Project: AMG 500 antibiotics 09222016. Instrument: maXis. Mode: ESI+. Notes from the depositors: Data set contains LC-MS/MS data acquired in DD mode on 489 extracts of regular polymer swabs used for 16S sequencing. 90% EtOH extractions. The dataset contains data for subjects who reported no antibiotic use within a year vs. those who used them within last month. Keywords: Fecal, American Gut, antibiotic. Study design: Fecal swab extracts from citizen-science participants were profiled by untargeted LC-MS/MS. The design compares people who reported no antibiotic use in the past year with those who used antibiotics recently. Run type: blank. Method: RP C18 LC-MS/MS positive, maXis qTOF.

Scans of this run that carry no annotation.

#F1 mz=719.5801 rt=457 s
91.055:2 95.083:2 97.099:2 98.983:2 117.093:2 133.075:2 135.093:2 136.087:2 137.131:2 178.113:2 189.167:2 203.106:2 214.119:2 214.151:2 281.024:2 284.264:2 288.198:2 303.315:2 309.278:25 310.278:6 452.722:2 518.365:2 577.509:3 578.518:2 597.546:2 716.527:2 716.679:2 719.579:100

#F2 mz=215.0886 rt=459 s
130.062:11 215.089:100

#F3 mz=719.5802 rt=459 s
81.063:2 83.086:2 95.087:2 157.124:3 175.133:4 191.180:2 201.093:2 212.043:2 283.258:3 286.277:2 288.132:2 289.160:2 290.115:2 308.297:3 309.283:20 310.288:6 311.295:3 339.286:3 381.936:2 429.368:2 437.314:2 463.357:2 548.556:2 577.519:10 621.475:2 715.530:2 717.521:2 719.579:100

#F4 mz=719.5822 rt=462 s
85.102:1 87.050:3 115.073:2 125.131:1 137.137:2 147.064:2 151.147:1 156.076:2 158.121:2 165.095:2 195.117:2 207.091:3 231.083:2 232.195:2 271.206:1 277.208:2 285.194:2 299.252:2 309.281:35 310.287:2 313.274:2 355.198:2 413.290:2 508.364:2 577.517:5 715.521:2 717.596:2 719.580:100

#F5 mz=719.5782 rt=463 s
87.044:1 93.073:2 117.091:3 132.067:1 163.081:1 174.132:2 175.131:2 184.072:1 186.129:2 221.128:1 243.151:1 264.139:1 283.264:1 289.180:1 296.308:1 309.278:31 310.287:3 321.686:1 334.269:1 362.217:1 416.302:1 430.366:1 577.522:7 578.521:3 622.409:1 631.357:1 716.976:1 719.578:100

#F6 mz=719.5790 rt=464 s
114.120:1 119.084:1 121.066:1 141.068:1 149.111:1 175.131:2 184.086:1 197.100:1 225.099:1 258.718:2 284.277:1 297.293:1 309.280:17 310.278:5 312.308:1 313.272:1 349.258:1 396.044:1 411.328:1 463.287:1 503.485:1 576.106:1 577.523:5 578.522:6 710.640:1 716.550:1 717.506:2 719.580:100

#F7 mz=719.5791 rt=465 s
83.088:2 87.045:2 101.102:1 111.112:2 147.030:2 151.039:1 151.073:4 163.146:2 209.201:3 239.235:2 268.164:2 268.270:1 283.273:2 284.273:1 287.138:1 288.157:1 308.288:2 309.281:22 310.287:8 340.295:2 356.175:1 366.962:1 416.324:2 577.531:6 578.543:1 698.588:1 713.659:1 719.578:100

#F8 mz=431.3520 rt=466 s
91.057:4 98.984:100 107.088:4 116.993:6 135.027:4 151.081:5 160.089:4 165.054:4 165.093:32 167.072:31 168.074:15 176.088:4 179.073:4 190.099:4 191.101:4 203.110:4 204.111:5 206.127:4 207.100:9 221.118:11 261.189:5 347.258:3 389.358:4 403.361:6 429.274:6 429.305:6 429.380:18 431.357:54

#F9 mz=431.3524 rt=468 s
83.083:5 98.983:100 131.053:5 137.058:9 148.086:5 151.079:14 163.117:6 165.057:20 165.091:31 167.072:35 177.094:9 181.081:5 190.101:7 191.071:5 191.107:14 195.068:6 197.983:7 203.112:16 205.085:5 219.146:7 221.131:5 229.002:9 263.203:6 273.184:5 305.212:6 429.284:12 429.396:7 431.355:74

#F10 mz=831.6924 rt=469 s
283.264:100 284.268:17 285.272:2 311.296:93 312.298:16 313.300:2

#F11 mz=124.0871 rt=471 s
83.062:12 124.087:100

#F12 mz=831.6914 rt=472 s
283.264:100 284.267:19 285.272:2 311.295:96 312.299:19 313.299:2

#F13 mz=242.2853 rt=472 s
185.116:13 199.221:11 201.835:4 223.141:16 242.282:100

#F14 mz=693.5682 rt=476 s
81.030:2 95.085:2 115.081:2 115.110:2 117.090:3 128.055:2 173.110:1 175.136:3 191.180:3 205.154:1 212.859:1 227.204:1 243.213:2 251.188:2 283.262:15 289.238:2 309.286:5 312.299:2 323.290:3 346.251:2 437.333:1 552.542:3 642.080:3 651.449:1 656.990:1 679.597:2 690.468:2 693.565:100

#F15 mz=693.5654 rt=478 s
95.077:1 105.073:1 115.108:2 118.092:3 124.086:1 141.135:2 173.151:1 174.135:1 175.153:1 184.070:1 245.184:1 267.168:1 283.264:9 284.261:3 291.215:1 306.185:2 309.237:1 309.282:12 312.296:3 313.298:2 327.268:1 396.370:2 476.811:1 552.538:2 553.350:1 553.559:1 678.745:2 693.563:100

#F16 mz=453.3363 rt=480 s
87.039:6 98.986:14 137.098:4 157.122:5 167.060:6 172.100:4 184.142:8 187.036:95 188.042:4 205.056:8 211.050:5 262.033:5 283.176:5 302.826:5 380.324:3 393.194:3 395.268:5 432.992:6 435.407:5 451.219:5 453.332:100

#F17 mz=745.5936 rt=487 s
83.088:2 95.082:1 105.068:1 117.089:4 161.132:2 165.091:3 184.072:4 189.160:1 191.105:2 205.018:2 281.164:1 283.249:1 305.270:1 309.283:8 310.278:1 316.208:2 323.228:2 371.100:1 411.280:2 427.122:2 429.412:2 463.350:2 572.454:2 603.513:2 603.552:4 742.552:2 743.551:2 745.592:100

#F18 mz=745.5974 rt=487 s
89.059:2 118.093:1 120.963:1 123.114:2 162.041:2 174.163:2 175.132:3 189.086:2 199.120:2 233.173:2 282.271:2 295.100:2 299.051:2 301.050:2 309.280:3 332.835:2 355.058:2 370.334:2 425.349:2 522.525:2 602.412:2 603.530:3 604.533:2 622.413:2 741.557:2 742.569:2 743.553:4 745.596:100

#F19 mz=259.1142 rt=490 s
86.057:75 138.096:70 212.227:32 230.248:100 240.267:55

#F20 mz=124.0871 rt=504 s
122.969:7 123.093:13 123.114:5 123.966:4 124.088:100

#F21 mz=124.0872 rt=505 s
83.060:7 124.087:100

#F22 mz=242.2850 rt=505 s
122.056:8 135.079:10 242.286:100

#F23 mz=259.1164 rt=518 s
207.881:9 230.245:9 231.261:12 233.018:6 256.928:5 257.267:12 259.115:100

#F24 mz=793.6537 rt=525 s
79.065:1 87.044:5 99.079:1 165.092:1 166.128:3 195.152:2 197.076:1 204.149:1 214.155:2 221.145:1 227.201:2 246.134:1 283.262:32 284.266:33 285.271:11 286.278:2 308.213:1 311.297:25 312.299:40 313.302:13 314.299:1 319.113:1 510.392:1 586.569:1 651.999:1 701.206:1 790.297:1 793.651:100

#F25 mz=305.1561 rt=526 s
147.088:8 149.180:4 245.168:11 303.107:18 303.141:29 305.158:100

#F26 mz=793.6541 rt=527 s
79.054:2 86.107:1 95.087:1 98.104:1 99.083:1 199.025:1 233.117:1 235.104:1 255.238:1 258.108:1 283.265:18 284.266:18 285.268:10 311.296:22 312.299:22 313.300:12 314.303:1 317.191:1 340.215:1 371.243:1 475.295:1 487.362:1 491.278:1 509.386:1 777.730:1 789.595:1 791.597:2 793.655:100

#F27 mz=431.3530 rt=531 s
81.068:8 93.071:12 98.983:54 116.992:28 119.047:8 123.080:8 133.067:15 137.057:32 140.084:8 149.099:17 151.074:52 165.090:70 166.095:39 167.070:100 168.072:9 177.085:8 189.088:9 191.069:10 207.102:22 231.135:12 235.133:9 305.217:12 333.259:9 413.342:10 429.279:16 429.324:12 429.375:59 431.357:81

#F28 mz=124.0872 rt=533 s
123.095:26 123.966:17 124.088:100

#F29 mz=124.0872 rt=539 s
82.067:19 124.086:100

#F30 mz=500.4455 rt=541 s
81.070:4 124.121:3 137.094:5 138.100:3 139.159:4 144.103:4 145.095:3 148.084:3 159.116:3 163.078:3 165.047:3 165.092:100 166.097:19 167.096:3 171.141:2 177.086:4 179.107:5 180.988:4 205.125:8 221.021:3 236.155:3 254.242:3 289.224:3 395.200:4 428.401:4 429.368:5 497.480:3 500.451:17

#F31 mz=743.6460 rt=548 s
283.225:4 283.264:99 284.267:18 311.295:100 312.301:16

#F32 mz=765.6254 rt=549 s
283.267:1 284.268:1 311.294:2 312.300:1 765.624:100

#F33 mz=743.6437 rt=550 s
283.265:100 284.268:16 311.296:88 312.300:23 313.303:2

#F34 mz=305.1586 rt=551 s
89.063:5 303.142:37 305.158:100

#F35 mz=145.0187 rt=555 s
121.997:100 123.994:3 131.994:11 145.017:23

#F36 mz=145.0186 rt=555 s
85.597:7 121.997:100 131.995:19 145.019:33

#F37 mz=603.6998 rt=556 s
99.009:100 117.024:12 267.244:10 268.239:2 435.471:2

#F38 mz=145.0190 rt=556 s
80.957:3 121.997:100 122.981:3 123.002:4 123.997:5 131.994:10 145.016:16

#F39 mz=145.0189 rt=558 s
121.998:100 124.001:5 131.996:13 133.993:3 145.020:46

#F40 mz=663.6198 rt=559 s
81.090:3 99.010:7 111.148:3 134.129:3 175.056:5 175.163:4 181.193:3 198.182:3 234.093:3 251.116:6 252.113:8 327.161:40 328.160:3 383.240:25 384.248:7 439.314:53 440.320:8 441.328:3 495.392:47 496.391:11 551.469:27 552.453:7 604.339:3 607.541:75 608.544:21 609.546:5 660.630:3 663.620:100

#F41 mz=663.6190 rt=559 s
117.006:4 147.156:4 165.139:4 251.111:16 252.130:3 297.326:3 307.192:6 327.161:34 363.268:6 370.456:6 383.235:22 384.236:8 439.315:63 440.239:3 440.324:6 495.391:62 496.391:20 551.412:3 551.463:38 552.477:10 603.707:5 606.555:3 607.542:100 608.548:35 609.552:4 661.617:9 661.852:3 663.623:82

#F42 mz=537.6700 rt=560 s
81.086:2 109.121:2 119.114:2 121.129:2 122.895:2 135.149:5 137.166:3 142.113:3 159.160:3 173.176:3 198.194:3 203.232:2 206.167:3 211.202:2 254.314:3 255.307:3 282.351:100 283.353:29 299.332:3 331.317:2 433.500:3 451.494:3 457.495:2 537.667:45

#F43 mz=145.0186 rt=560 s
121.839:8 121.847:11 121.995:100 123.024:5 123.860:6 123.996:10 131.996:14 145.017:47

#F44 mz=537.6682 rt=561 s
107.111:4 109.131:2 128.098:3 149.170:2 282.350:100 283.356:15 445.494:2 537.675:34

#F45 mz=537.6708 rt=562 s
119.115:2 133.123:3 145.139:2 149.172:3 158.150:2 159.159:3 160.164:3 177.215:3 209.183:2 224.189:2 233.273:2 238.277:3 249.043:2 266.269:3 282.350:100 283.323:2 283.355:13 284.357:8 311.373:2 337.368:2 429.469:2 537.670:40

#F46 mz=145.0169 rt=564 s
121.995:100 122.989:6 123.995:7 131.993:21 133.990:4 145.018:41

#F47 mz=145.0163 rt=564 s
121.994:100 122.999:9 131.992:12 145.017:18

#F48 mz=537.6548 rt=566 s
87.061:4 114.148:3 119.115:5 145.136:3 172.157:2 271.330:2 281.323:2 282.343:100 283.345:19 299.372:83 309.323:3 310.376:3 395.015:2 422.014:2 520.622:2 535.533:2 537.654:59

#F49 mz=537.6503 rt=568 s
81.086:3 254.305:3 282.341:100 283.343:25 299.371:60 300.375:6 519.635:4 537.651:51

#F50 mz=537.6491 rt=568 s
254.306:3 282.339:100 283.342:17 284.347:3 299.368:58 300.374:8 301.375:3 310.376:2 537.649:45

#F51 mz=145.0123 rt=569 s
121.991:100 123.986:3 131.998:11
